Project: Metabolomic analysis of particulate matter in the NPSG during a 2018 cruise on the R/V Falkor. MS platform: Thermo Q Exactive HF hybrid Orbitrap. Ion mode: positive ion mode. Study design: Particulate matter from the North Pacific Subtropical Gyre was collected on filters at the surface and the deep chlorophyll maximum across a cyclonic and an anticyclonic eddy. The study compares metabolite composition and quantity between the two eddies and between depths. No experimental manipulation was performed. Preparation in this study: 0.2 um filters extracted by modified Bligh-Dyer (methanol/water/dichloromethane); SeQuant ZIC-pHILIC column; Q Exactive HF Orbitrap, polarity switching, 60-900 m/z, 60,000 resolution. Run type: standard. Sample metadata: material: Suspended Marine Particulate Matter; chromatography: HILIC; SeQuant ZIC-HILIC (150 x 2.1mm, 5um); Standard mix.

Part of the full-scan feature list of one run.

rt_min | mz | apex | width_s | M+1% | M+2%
16.37 | 142.123 | 3.9e4 | 65 | - | -
16.37 | 145.028 | 3.7e4 | 21 | - | -
16.37 | 123.394 | 3.5e4 | 16 | - | -
16.38 | 160.012 | 2.3e5 | 399 | - | -
16.38 | 104.908 | 5.0e4 | 408 | - | -
16.38 | 241.155 | 4.5e4 | 43 | - | -
16.38 | 102.029 | 3.8e4 | 8 | - | -
16.38 | 85.065 | 3.7e4 | 227 | - | -
16.38 | 169.134 | 3.6e4 | 69 | - | -
16.38 | 71.030 | 3.4e4 | 10 | - | -
16.40 | 376.233 | 4.3e4 | 106 | - | -
16.40 | 143.003 | 4.0e4 | 26 | - | -
16.40 | 151.123 | 3.7e4 | 5 | - | -
16.41 | 167.071 | 5.2e4 | 60 | - | -
16.41 | 164.107 | 4.5e4 | 193 | - | -
16.41 | 143.107 | 4.4e4 | 107 | - | -
16.41 | 149.133 | 3.7e4 | 54 | - | -
16.43 | 157.122 | 3.8e4 | 6 | - | -
16.43 | 112.086 | 3.5e4 | 133 | - | -
16.45 | 161.013 | 4.2e4 | 6 | - | -
16.46 | 279.159 | 7.3e4 | 175 | - | -
16.46 | 290.269 | 5.8e4 | 75 | - | -
16.46 | 454.961 | 4.0e4 | 166 | - | -
16.46 | 117.102 | 3.7e4 | 121 | - | -
16.46 | 191.107 | 3.5e4 | 14 | - | -
16.46 | 64.016 | 3.4e4 | 7 | - | -
16.48 | 142.048 | 4.6e4 | 192 | - | -
16.48 | 228.123 | 3.6e4 | 30 | - | -
16.48 | 73.065 | 3.4e4 | 5 | - | -
16.49 | 139.087 | 3.9e4 | 28 | - | -
16.49 | 154.948 | 3.7e4 | 16 | - | -
16.49 | 253.180 | 3.4e4 | 10 | - | -
16.49 | 222.170 | 3.4e4 | 12 | - | -
16.51 | 308.990 | 6.4e4 | 182 | - | -
16.51 | 144.052 | 5.4e4 | 408 | - | -
16.51 | 128.071 | 4.5e4 | 288 | - | -
16.51 | 129.066 | 4.0e4 | 29 | - | -
16.52 | 171.138 | 4.3e4 | 308 | - | -
16.54 | 152.107 | 4.0e4 | 53 | - | -
16.54 | 239.164 | 3.7e4 | 17 | - | -
